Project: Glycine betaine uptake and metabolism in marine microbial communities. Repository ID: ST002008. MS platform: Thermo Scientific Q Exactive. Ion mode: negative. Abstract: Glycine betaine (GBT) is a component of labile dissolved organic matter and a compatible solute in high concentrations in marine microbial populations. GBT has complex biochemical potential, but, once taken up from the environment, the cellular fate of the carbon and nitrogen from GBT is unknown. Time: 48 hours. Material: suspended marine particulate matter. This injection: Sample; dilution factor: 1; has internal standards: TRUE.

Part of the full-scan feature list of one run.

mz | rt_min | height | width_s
116.0244 | 17.32 | 1.5e5 | 8
98.9657 | 17.32 | 1.3e5 | 12
129.0913 | 17.34 | 1.1e5 | 8
114.0186 | 17.36 | 2.1e5 | 13
235.9047 | 17.36 | 1.8e5 | 20
215.0739 | 17.36 | 1.8e5 | 4
184.0069 | 17.36 | 1.4e5 | 10
256.2365 | 17.36 | 1.2e5 | 17
146.0717 | 17.36 | 1.2e5 | 9
75.9935 | 17.37 | 1.5e5 | 28
61.0068 | 17.39 | 1.6e5 | 6
129.0548 | 17.39 | 1.3e5 | 9
300.8952 | 17.39 | 8.2e4 | 7
114.9353 | 17.40 | 2.0e5 | 109
272.9244 | 17.42 | 1.3e5 | 20
327.8632 | 17.42 | 1.2e5 | 15
136.0507 | 17.45 | 5.5e5 | 12
61.0270 | 17.45 | 3.4e5 | 5
108.0193 | 17.45 | 3.4e5 | 8
90.0087 | 17.45 | 2.5e5 | 16
190.0732 | 17.45 | 1.5e5 | 15
213.0735 | 17.45 | 1.5e5 | 7
210.0594 | 17.45 | 1.5e5 | 12
160.0511 | 17.45 | 1.5e5 | 13
112.9982 | 17.45 | 1.5e5 | 6
166.9569 | 17.45 | 1.3e5 | 11
297.8862 | 17.47 | 1.9e5 | 90
88.0029 | 17.47 | 1.7e5 | 27
72.0079 | 17.47 | 1.4e5 | 6
249.9703 | 17.47 | 1.4e5 | 8
66.0086 | 17.48 | 4.1e5 | 26
99.0189 | 17.48 | 2.2e5 | 9
96.0080 | 17.48 | 1.4e5 | 26
97.0396 | 17.48 | 1.3e5 | 6
168.9604 | 17.48 | 1.3e5 | 11
164.9388 | 17.48 | 1.2e5 | 5
339.8710 | 17.48 | 1.0e5 | 9
222.9298 | 17.48 | 8.4e4 | 19
61.0173 | 17.50 | 3.0e5 | 8
227.9905 | 17.50 | 2.1e5 | 54
60.9667 | 17.51 | 3.6e5 | 10
61.0092 | 17.51 | 2.4e5 | 26
288.8872 | 17.51 | 1.2e5 | 18
87.0189 | 17.53 | 1.1e5 | 12
300.8950 | 17.55 | 1.2e5 | 6
289.8975 | 17.56 | 1.7e5 | 7
312.9020 | 17.58 | 1.3e5 | 9
196.9355 | 17.58 | 1.3e5 | 13
294.8776 | 17.59 | 1.4e5 | 15
206.9523 | 17.59 | 1.3e5 | 12
256.2367 | 17.59 | 1.1e5 | 11
138.0664 | 17.61 | 3.0e5 | 19
137.9397 | 17.61 | 2.4e5 | 93
93.0083 | 17.61 | 1.9e5 | 11
100.0394 | 17.61 | 1.6e5 | 10
61.0057 | 17.62 | 2.1e5 | 5
80.0106 | 17.62 | 1.7e5 | 29
182.9551 | 17.62 | 9.5e4 | 7
61.0046 | 17.64 | 3.4e5 | 11
60.9781 | 17.64 | 3.3e5 | 5
98.9657 | 17.64 | 1.1e5 | 9
211.9175 | 17.66 | 2.0e5 | 15
144.0560 | 17.66 | 1.5e5 | 8
286.8890 | 17.66 | 1.3e5 | 8
227.9158 | 17.67 | 1.7e5 | 22
137.0348 | 17.69 | 1.9e5 | 11
184.0069 | 17.70 | 1.5e5 | 73
96.0557 | 17.70 | 1.2e5 | 21
116.0245 | 17.70 | 9.1e4 | 10
314.8817 | 17.72 | 1.5e5 | 33
327.8635 | 17.72 | 1.2e5 | 10
264.9002 | 17.73 | 2.0e5 | 8
236.9148 | 17.73 | 1.8e5 | 9
61.0368 | 17.73 | 1.2e5 | 8
60.9794 | 17.75 | 2.2e5 | 10
138.0188 | 17.75 | 1.2e5 | 11
60.9673 | 17.78 | 2.4e5 | 7
80.9157 | 17.78 | 1.1e5 | 11
196.9354 | 17.78 | 1.1e5 | 9
249.9704 | 17.78 | 1.0e5 | 6
60.9667 | 17.80 | 2.8e5 | 13
94.0287 | 17.80 | 1.8e5 | 10
118.0401 | 17.81 | 5.5e5 | 6
157.0513 | 17.81 | 4.6e5 | 9
82.0399 | 17.81 | 3.9e5 | 8
110.0349 | 17.81 | 3.2e5 | 20
98.9657 | 17.81 | 1.9e5 | 36
312.9023 | 17.81 | 1.5e5 | 9
213.0738 | 17.81 | 1.4e5 | 9
60.9671 | 17.83 | 3.1e5 | 7
202.0731 | 17.83 | 2.7e5 | 12
187.0620 | 17.83 | 2.7e5 | 3
173.0462 | 17.83 | 2.6e5 | 7
198.0783 | 17.83 | 2.1e5 | 11
144.0559 | 17.83 | 1.8e5 | 7
134.0715 | 17.83 | 1.6e5 | 9
137.0348 | 17.83 | 1.6e5 | 4
190.0731 | 17.83 | 1.5e5 | 9
87.0188 | 17.83 | 1.5e5 | 34
146.0716 | 17.83 | 1.4e5 | 19
146.0351 | 17.83 | 1.0e5 | 5
75.9935 | 17.86 | 1.5e5 | 22
72.0080 | 17.86 | 1.5e5 | 10
84.0080 | 17.86 | 1.4e5 | 7
60.9572 | 17.88 | 3.0e5 | 7
117.0183 | 17.88 | 1.6e5 | 75
129.0548 | 17.88 | 1.2e5 | 31
227.9934 | 17.89 | 2.1e5 | 62
184.9375 | 17.89 | 2.0e5 | 64
264.9000 | 17.89 | 1.4e5 | 9
255.9010 | 17.89 | 1.3e5 | 8
224.9070 | 17.89 | 8.7e4 | 9
272.9245 | 17.91 | 1.5e5 | 18
210.0593 | 17.91 | 1.3e5 | 52
190.9183 | 17.91 | 1.1e5 | 7
286.8890 | 17.92 | 2.2e5 | 10
339.9049 | 17.92 | 1.4e5 | 13
206.9522 | 17.92 | 1.0e5 | 10
122.0349 | 17.94 | 5.6e5 | 13
111.0554 | 17.94 | 4.4e5 | 6
65.9973 | 17.94 | 4.1e5 | 9
124.0507 | 17.94 | 3.9e5 | 5
189.0777 | 17.94 | 3.6e5 | 4
60.9667 | 17.94 | 3.6e5 | 7
177.0777 | 17.94 | 3.1e5 | 6
99.0189 | 17.94 | 2.5e5 | 18
111.0190 | 17.94 | 2.2e5 | 30
113.0346 | 17.94 | 2.0e5 | 17
294.8776 | 17.96 | 1.3e5 | 12
322.8627 | 17.97 | 1.4e5 | 35
93.0335 | 17.99 | 3.4e5 | 17
85.0284 | 17.99 | 8.3e4 | 8
90.0087 | 18.02 | 2.7e5 | 7
328.8796 | 18.02 | 2.2e5 | 31
215.0741 | 18.02 | 1.7e5 | 64
346.8773 | 18.03 | 2.4e5 | 10
60.9738 | 18.05 | 1.7e5 | 38
100.0394 | 18.05 | 1.1e5 | 18
227.9890 | 18.07 | 1.9e5 | 13
146.0352 | 18.07 | 1.3e5 | 10
166.9568 | 18.07 | 1.2e5 | 12
227.9157 | 18.08 | 2.0e5 | 25
109.9410 | 18.08 | 1.5e5 | 24
171.1384 | 18.08 | 1.3e5 | 62
314.8816 | 18.08 | 1.1e5 | 9
61.0170 | 18.11 | 4.9e5 | 9
60.9671 | 18.11 | 4.0e5 | 15
112.9982 | 18.11 | 1.6e5 | 75
63.9995 | 18.11 | 1.5e5 | 11
164.9389 | 18.11 | 1.1e5 | 11
228.0700 | 18.11 | 7.7e4 | 8
272.9247 | 18.13 | 1.3e5 | 9
165.0187 | 18.13 | 1.2e5 | 31
168.9603 | 18.13 | 9.5e4 | 19
61.0270 | 18.15 | 3.3e5 | 9
122.0349 | 18.19 | 4.7e5 | 6
160.0509 | 18.21 | 2.4e5 | 27
89.0232 | 18.21 | 1.7e5 | 9
88.0029 | 18.21 | 1.6e5 | 45
72.0080 | 18.21 | 1.2e5 | 7
264.9003 | 18.24 | 2.1e5 | 10
227.9881 | 18.24 | 2.0e5 | 7
235.9048 | 18.24 | 1.4e5 | 14
412.8491 | 18.24 | 9.0e4 | 5
112.9846 | 18.27 | 2.0e5 | 15
101.0345 | 18.27 | 1.1e5 | 5
163.0619 | 18.29 | 6.1e5 | 22
134.0351 | 18.29 | 5.9e5 | 22
122.0350 | 18.29 | 5.6e5 | 6
82.0399 | 18.29 | 4.7e5 | 13
105.0448 | 18.29 | 4.7e5 | 46
66.0086 | 18.29 | 4.5e5 | 15
95.0240 | 18.29 | 3.1e5 | 21
111.0190 | 18.29 | 2.5e5 | 6
114.0186 | 18.29 | 2.3e5 | 44
133.0398 | 18.29 | 2.0e5 | 9
289.8975 | 18.29 | 1.6e5 | 19
129.0548 | 18.30 | 1.0e5 | 9
280.8980 | 18.32 | 1.5e5 | 13
286.8887 | 18.33 | 1.8e5 | 16
115.0755 | 18.35 | 3.7e5 | 71
202.0732 | 18.35 | 2.2e5 | 28
166.0535 | 18.35 | 1.4e5 | 14
96.0556 | 18.35 | 1.4e5 | 15
249.9704 | 18.35 | 1.2e5 | 18
203.9285 | 18.35 | 1.0e5 | 6
166.9568 | 18.37 | 1.6e5 | 9
253.9029 | 18.38 | 2.1e5 | 16
165.0775 | 18.38 | 7.1e4 | 8
152.0458 | 18.40 | 1.5e5 | 11
288.8866 | 18.40 | 1.0e5 | 5
191.0934 | 18.40 | 1.0e5 | 9
133.0511 | 18.41 | 3.4e5 | 15
175.0620 | 18.41 | 3.3e5 | 33
327.8634 | 18.41 | 1.5e5 | 11
214.0805 | 18.41 | 1.3e5 | 23
210.0783 | 18.41 | 1.3e5 | 5
130.0402 | 18.43 | 4.6e5 | 15
93.0083 | 18.43 | 2.5e5 | 40
60.9787 | 18.43 | 1.9e5 | 37
